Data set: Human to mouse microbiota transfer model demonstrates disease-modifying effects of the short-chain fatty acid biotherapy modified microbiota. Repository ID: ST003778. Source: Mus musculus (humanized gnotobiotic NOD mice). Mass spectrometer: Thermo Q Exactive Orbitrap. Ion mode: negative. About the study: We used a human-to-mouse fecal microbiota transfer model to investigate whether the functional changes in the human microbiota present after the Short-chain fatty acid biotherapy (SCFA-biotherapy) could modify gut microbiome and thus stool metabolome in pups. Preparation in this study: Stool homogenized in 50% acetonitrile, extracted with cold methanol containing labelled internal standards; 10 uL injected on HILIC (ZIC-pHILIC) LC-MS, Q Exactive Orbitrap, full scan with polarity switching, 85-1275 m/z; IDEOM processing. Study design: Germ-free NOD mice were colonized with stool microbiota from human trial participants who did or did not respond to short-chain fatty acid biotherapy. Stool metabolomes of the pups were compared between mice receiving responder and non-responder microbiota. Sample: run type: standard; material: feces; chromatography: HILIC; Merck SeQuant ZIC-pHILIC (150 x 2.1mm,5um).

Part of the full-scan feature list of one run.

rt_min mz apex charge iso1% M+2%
22.56 311.8492 4.0e4 - - -
22.62 632.7205 3.2e4 - - -
22.69 485.7717 3.5e4 - - -
22.69 400.8408 3.1e4 - - -
22.74 562.7547 3.4e4 - - -
22.79 379.8484 4.1e4 - - -
22.82 90.9805 3.5e4 - - -
22.84 152.9269 6.1e4 - - -
22.90 264.8837 4.9e4 - - -
22.95 94.9927 6.1e4 - - -
23.00 94.9927 6.5e4 - - -
23.03 584.7444 3.2e4 - - -
23.08 580.7401 3.6e4 - - -
23.26 94.9928 7.5e4 - - -
23.41 156.9083 6.0e4 - - -
23.43 374.8297 3.4e4 - - -
23.51 550.7606 3.4e4 - - -
23.59 552.7577 3.9e4 - - -
23.67 94.9928 8.0e4 - - -
23.72 90.9612 3.3e4 - - -
23.74 612.7279 3.2e4 - - -
23.85 387.8354 3.1e4 - - -
23.87 526.7580 3.2e4 - - -
23.90 132.0567 3.6e4 - - -
24.05 561.7576 3.2e4 - - -
24.07 94.9928 9.2e4 - - -
24.07 192.9196 6.2e4 - - -
24.15 310.8527 3.8e4 - - -
24.20 138.9143 6.5e4 - - -
24.20 672.7005 3.3e4 - - -
24.20 472.8083 3.2e4 - - -
24.21 90.9805 3.8e4 - - -
24.34 364.8292 3.4e4 - - -
24.34 558.7500 3.2e4 - - -
24.36 339.3616 3.4e4 - - -
24.75 107.0362 3.3e4 - - -
24.75 191.0571 3.2e4 - - -
24.77 163.0624 5.3e4 - - -
24.83 417.8121 3.6e4 - - -
24.92 544.7713 3.4e4 - - -
24.93 90.9615 3.8e4 - - -
24.95 429.8224 3.5e4 - - -
24.98 172.9701 3.6e4 - - -
25.09 612.7289 3.2e4 - - -
25.14 175.0623 4.5e4 - - -
25.26 357.8429 3.9e4 - - -
25.27 90.9800 3.6e4 - - -
25.29 550.7603 3.5e4 - - -
25.39 94.9928 1.2e5 - - -
25.42 314.8579 3.9e4 - - -
25.47 455.7943 6.1e4 - - -
25.58 199.9100 5.2e4 - - -
25.62 168.9610 3.2e4 - - -
25.68 90.9614 3.3e4 - - -
25.76 314.8802 3.3e4 - - -
25.78 340.8726 4.5e4 - - -
25.78 90.9816 3.7e4 - - -
25.81 241.8950 3.5e4 - - -
25.91 272.8644 4.4e4 - - -
25.92 186.9205 4.1e4 - - -
25.94 538.7537 4.5e4 - - -
25.94 477.7846 3.8e4 - - -
25.96 160.9359 4.7e4 - - -
25.99 608.7228 3.6e4 - - -
26.00 178.9509 8.8e4 - - -
26.00 222.9296 3.1e4 - - -
26.04 238.9065 8.9e4 - - -
26.04 529.7677 3.4e4 - - -
26.05 90.9639 4.4e4 - - -
26.12 94.9928 1.0e5 - - -
26.12 188.9540 6.3e4 - - -
26.14 204.9319 7.8e4 - - -
26.14 611.7309 3.9e4 - - -
26.14 290.8666 3.6e4 - - -
26.17 694.6908 3.3e4 - - -
26.18 118.9662 1.3e5 - - -
26.18 269.8800 3.9e4 - - -
26.18 588.7281 3.2e4 - - -
26.20 158.9761 3.5e4 - - -
26.22 282.8695 1.4e5 - - -
26.22 299.8572 4.6e4 - - -
26.22 90.9770 3.6e4 - - -
26.25 208.9154 5.2e4 - - -
26.25 254.8883 3.2e4 - - -
26.26 90.9769 3.7e4 - - -
26.28 249.8833 1.0e5 - - -
26.28 230.9112 7.2e4 - - -
26.28 354.8350 3.2e4 - - -
26.30 94.9927 1.0e5 - - -
26.30 352.8391 9.4e4 - - -
26.30 332.8428 8.5e4 - - -
26.31 184.9380 4.0e4 - - -
26.33 180.9582 7.0e4 - - -
26.33 133.0183 4.0e4 - - -
26.35 594.7435 4.2e4 - - -
26.36 94.9642 1.1e5 - - -
26.38 435.7977 5.3e4 - - -
26.38 261.8913 3.4e4 - - -
26.39 94.9928 8.8e4 - - -
26.39 558.7491 3.3e4 - - -
26.43 294.8775 6.8e4 - - -
26.43 447.8053 4.5e4 - - -
26.43 90.9651 3.5e4 - - -
26.49 229.8874 3.8e4 - - -
26.56 505.7670 3.3e4 - - -
26.57 148.9618 1.2e5 - - -
26.57 562.7551 3.1e4 - - -
26.59 533.7742 3.5e4 - - -
26.59 92.9755 3.4e4 - - -
26.60 385.8247 1.0e5 - - -
26.60 130.9638 3.5e4 - - -
26.62 438.8070 9.4e4 - - -
26.62 591.7369 4.3e4 - - -
26.65 508.7762 5.8e4 - - -
26.67 200.9328 7.4e4 - - -
26.67 90.9771 3.3e4 - - -
26.70 572.7545 4.2e4 - - -
26.70 286.8943 4.0e4 - - -
26.70 552.7572 3.5e4 - - -
26.70 500.7849 3.2e4 - - -
26.72 355.8479 1.7e5 - - -
26.72 346.8767 4.6e4 - - -
26.72 433.8280 3.5e4 - - -
26.73 297.8860 6.6e4 - - -
26.73 480.7936 3.6e4 - - -
26.75 405.8214 1.0e5 - - -
26.77 94.9928 1.2e5 - - -
26.77 462.8047 4.2e4 - - -
26.78 196.9356 1.3e5 - - -
26.78 402.8406 3.2e4 - - -
26.82 362.8546 1.8e5 - - -
26.82 347.8601 7.6e4 - - -
26.83 140.9656 9.5e4 - - -
26.83 541.7627 5.2e4 - - -
26.83 211.9176 4.9e4 - - -
26.83 636.7316 4.4e4 - - -
26.83 614.7393 3.4e4 - - -
26.83 644.7170 3.2e4 - - -
26.85 594.7448 5.3e4 - - -
26.85 90.9800 4.1e4 - - -
26.85 558.7508 3.8e4 - - -
26.85 483.8014 3.6e4 - - -
26.86 327.8633 8.7e4 - - -
26.86 511.7853 6.5e4 - - -
26.86 375.8448 5.8e4 - - -
26.86 396.8249 5.7e4 - - -
26.86 263.8877 3.7e4 - - -
26.88 469.7987 4.8e4 - - -
26.88 544.7710 4.6e4 - - -
26.88 369.8509 3.9e4 - - -
26.88 90.9647 3.4e4 - - -
26.88 440.8183 3.3e4 - - -
26.88 503.7962 3.2e4 - - -
26.90 461.8121 6.8e4 - - -
26.90 453.8265 4.9e4 - - -
26.90 502.7865 3.9e4 - - -
26.91 100.0039 1.7e5 - - -
26.91 494.7985 1.1e5 - - -
26.91 458.8040 9.1e4 - - -
26.91 361.8644 7.1e4 - - -
26.91 400.8407 4.3e4 - - -
26.91 112.9992 3.7e4 - - -
26.91 583.7496 3.2e4 - - -
26.91 157.9465 3.2e4 - - -
26.93 400.8671 4.1e4 - - -
26.93 550.7610 3.5e4 - - -
26.93 274.8850 3.2e4 - - -
26.94 500.8169 4.2e4 - - -
26.94 452.8119 3.8e4 - - -
26.96 391.8421 1.0e5 - - -
26.96 414.8457 3.9e4 - - -
26.96 258.9087 3.8e4 - - -
26.98 428.8268 1.3e5 - - -
26.98 411.8385 9.3e4 1 21 -
26.98 561.7578 4.5e4 - - -
26.98 300.8942 4.1e4 - - -
26.99 291.8952 6.5e4 - - -
26.99 227.9157 5.3e4 - - -
26.99 378.8524 4.0e4 - - -
26.99 600.7596 3.5e4 - - -
27.01 464.8201 4.9e4 - - -
27.04 280.8733 6.3e4 - - -
27.06 94.9926 1.2e5 - - -
27.06 240.8811 4.4e4 - - -
27.07 140.9192 1.4e5 - - -
27.07 142.9171 1.3e5 - - -
27.07 108.9373 8.1e4 - - -
27.07 174.9088 7.4e4 - - -
27.07 101.9807 6.9e4 - - -
27.07 130.0145 6.6e4 - - -
27.07 88.0039 4.6e4 - - -
27.07 165.8943 4.0e4 - - -
27.07 176.9058 3.9e4 - - -
27.07 144.0665 3.8e4 - - -
27.07 214.9018 3.5e4 - - -
27.09 100.0040 2.1e5 - - -
27.09 112.0039 1.3e5 - - -
27.09 356.1711 1.0e5 - - -
27.09 144.0301 7.5e4 - - -
27.09 124.0152 6.5e4 - - -
27.09 116.0352 6.4e4 - - -
27.09 234.9319 5.6e4 - - -
27.09 97.0042 4.4e4 - - -
27.09 109.0042 4.2e4 - - -
27.09 163.8964 3.7e4 - - -
27.09 145.9707 3.4e4 - - -
27.10 153.0304 8.9e4 - - -
27.10 329.1529 6.0e4 - - -
27.10 157.0254 4.9e4 - - -
27.10 142.0257 4.5e4 - - -
27.10 113.0244 4.2e4 - - -
27.10 103.0036 4.1e4 - - -
27.10 140.9336 4.0e4 - - -
27.10 112.0152 3.2e4 - - -
27.10 327.1812 3.2e4 - - -
27.12 190.8945 1.5e5 - - -
27.12 129.0305 1.3e5 - - -
27.12 128.0352 1.1e5 - - -
27.12 115.0147 1.0e5 - - -
27.12 118.9516 9.3e4 - - -
27.12 127.0148 8.3e4 - - -
27.12 168.0416 7.6e4 - - -
27.12 180.9261 7.0e4 - - -
27.12 126.0196 6.8e4 - - -
27.12 139.0147 6.5e4 - - -
27.12 87.0087 6.2e4 - - -
27.12 110.9344 4.8e4 - - -
27.12 119.0353 4.1e4 - - -
27.12 220.9710 3.6e4 - - -
27.12 171.0411 3.4e4 - - -
27.14 114.0195 1.9e5 - - -
27.14 150.9379 1.8e5 - - -
27.14 96.0090 1.8e5 - - -
27.14 86.0246 1.4e5 - - -
27.14 141.0305 1.4e5 - - -
27.14 119.9469 1.2e5 - - -
27.14 209.9339 1.1e5 - - -
27.14 102.0196 1.1e5 - - -
27.14 110.0247 1.1e5 - - -
27.14 134.8945 1.1e5 - - -
27.14 314.9303 8.6e4 - - -
27.14 197.8080 8.3e4 - - -
27.14 232.0099 6.6e4 - - -
27.14 117.0305 6.1e4 - - -
27.14 211.9310 5.4e4 - - -
27.14 167.9831 5.1e4 - - -
27.14 195.8109 5.1e4 - - -
27.14 85.0042 4.3e4 - - -
27.14 96.0202 4.0e4 - - -
27.14 171.0774 3.9e4 - - -
27.14 228.9150 3.9e4 - - -
27.14 136.0152 3.9e4 - - -
27.14 188.0233 3.6e4 - - -
27.14 120.9487 3.5e4 - - -
27.14 145.0254 3.5e4 - - -
27.14 153.0418 3.5e4 - - -
27.14 166.0258 3.2e4 - - -
27.15 277.1807 2.0e5 1 18 -
27.15 138.0309 1.7e5 - - -
27.15 160.8419 1.5e5 - - -
27.15 162.8389 1.5e5 - - -
27.15 294.1346 1.5e5 - - -
27.15 288.9088 1.5e5 - - -
27.15 150.0308 1.3e5 - - -
27.15 112.0403 1.1e5 - - -
27.15 277.1443 1.0e5 - - -
27.15 143.0460 1.0e5 - - -
27.15 155.0460 8.9e4 - - -
27.15 255.8221 8.9e4 - - -
27.15 156.9081 7.4e4 - - -
27.15 391.9074 6.9e4 - - -
27.15 130.9571 6.7e4 - - -
27.15 135.0199 6.1e4 - - -
27.15 315.9283 6.1e4 - - -
27.15 142.0508 6.0e4 - - -
27.15 133.0869 5.9e4 - - -
27.15 122.0248 5.5e4 - - -
27.15 123.0312 5.3e4 - - -
27.15 192.1155 5.2e4 - - -
27.15 209.9490 5.1e4 - - -
27.15 90.0195 4.6e4 - - -
27.15 168.9807 4.5e4 - - -
27.15 157.0617 4.0e4 - - -
27.15 157.9761 3.9e4 - - -
27.15 342.1343 3.7e4 - - -
27.15 192.0262 3.5e4 - - -
27.15 212.9282 3.5e4 - - -
27.17 286.0786 1.7e5 - - -
27.17 236.9528 1.7e5 - - -
27.17 187.8609 1.5e5 - - -
27.17 123.0199 1.5e5 - - -
27.17 94.9737 1.4e5 - - -
27.17 139.0511 1.4e5 - - -
27.17 292.8914 1.3e5 - - -
27.17 126.0308 1.3e5 - - -
27.17 237.9495 1.1e5 - - -
27.17 189.8580 1.1e5 - - -
27.17 412.8730 1.0e5 - - -
27.17 151.0511 9.7e4 - - -
27.17 377.1371 9.6e4 - - -
27.17 126.0559 8.9e4 - - -
27.17 141.0668 8.2e4 - - -
27.17 233.9239 7.3e4 - - -
27.17 188.9655 6.8e4 - - -
27.17 182.0570 6.7e4 - - -
27.17 180.0413 6.7e4 - - -
27.17 396.0199 6.5e4 - - -
27.17 215.0422 6.2e4 - - -
27.17 170.0570 5.7e4 - - -
27.17 177.0416 5.4e4 - - -
27.17 128.0464 5.3e4 - - -
27.17 214.8799 5.1e4 - - -
27.17 129.0668 4.7e4 - - -
27.17 118.0509 4.7e4 - - -
27.17 96.0453 4.3e4 - - -
27.17 313.2382 3.9e4 - - -
27.17 149.0356 3.9e4 - - -
27.17 194.0570 3.7e4 - - -
27.17 197.0090 3.5e4 - - -
27.17 140.0352 3.4e4 - - -
27.17 158.0462 3.4e4 - - -
27.18 332.8593 1.8e5 - - -
27.18 173.9572 1.8e5 - - -
27.18 330.8612 1.6e5 - - -
27.18 170.9967 1.6e5 - - -
27.18 164.0464 1.5e5 - - -
27.18 166.0612 1.3e5 - - -
27.18 127.9480 1.3e5 - - -
27.18 101.0355 1.2e5 - - -
27.18 246.0569 1.0e5 - - -
27.18 176.9291 9.4e4 - - -
27.18 414.8730 9.3e4 - - -
27.18 310.9016 8.3e4 - - -
27.18 156.0414 7.7e4 - - -
27.18 249.1495 7.7e4 - - -
27.18 180.0777 7.5e4 - - -
27.18 255.8813 7.4e4 - - -
27.18 277.9314 7.2e4 - - -
27.18 271.0610 7.1e4 - - -
27.18 416.9861 7.0e4 - - -
27.18 199.0473 7.0e4 - - -
27.18 153.0668 6.5e4 - - -
27.18 316.8844 6.5e4 - - -
27.18 156.9550 6.1e4 - - -
27.18 87.0199 5.1e4 - - -
27.18 137.0548 4.8e4 - - -
27.18 178.9984 4.6e4 - - -
27.18 224.1653 4.5e4 - - -
27.18 169.0617 4.5e4 - - -
27.18 115.0036 4.3e4 - - -
27.18 130.0509 4.1e4 - - -
27.18 328.1551 3.8e4 - - -
27.20 406.9017 1.9e5 - - -
27.20 194.9057 1.5e5 - - -
27.20 275.9352 1.3e5 - - -
27.20 179.0574 1.2e5 - - -
27.20 174.9544 1.2e5 - - -
27.20 154.0620 1.2e5 - - -
27.20 164.8998 1.0e5 - - -
27.20 137.0720 1.0e5 - - -
27.20 178.9629 9.9e4 - - -
27.20 127.9781 9.6e4 - - -
27.20 138.9703 8.7e4 - - -
27.20 272.8833 8.6e4 - - -
27.20 146.0358 8.3e4 - - -
27.20 185.1546 7.7e4 - - -
27.20 338.8935 7.2e4 - - -
27.20 117.0920 6.1e4 - - -
27.20 155.9467 5.8e4 - - -
27.20 330.9202 5.5e4 - - -
27.20 396.8652 5.4e4 - - -
27.20 436.8576 5.3e4 - - -
27.20 178.8150 5.2e4 - - -
27.20 165.0668 5.2e4 - - -
27.20 206.9937 5.0e4 - - -
27.20 176.0576 3.9e4 - - -
27.20 184.0726 3.8e4 - - -
27.20 182.0931 3.3e4 - - -
27.20 120.0453 3.2e4 - - -
27.21 140.9860 1.7e5 - - -
27.21 155.9969 1.4e5 - - -
27.21 358.8801 1.1e5 - - -
27.21 119.0249 1.0e5 - - -
27.21 123.9886 9.4e4 - - -
27.21 100.0403 9.0e4 - - -
27.21 193.0729 8.7e4 - - -
27.21 214.9265 7.8e4 - - -
27.21 232.9366 6.8e4 - - -
27.21 98.0610 6.7e4 - - -
27.21 174.9471 5.5e4 - - -
27.21 392.8619 5.1e4 - - -
27.21 199.9538 4.7e4 - - -
27.21 203.0571 4.2e4 - - -
27.21 158.1264 4.0e4 - - -
27.21 139.0070 3.6e4 - - -
27.23 115.0511 1.6e5 - - -
27.23 298.9136 1.5e5 - - -
27.23 162.9028 1.4e5 - - -
27.23 280.9029 1.3e5 - - -
27.23 117.0194 9.9e4 - - -
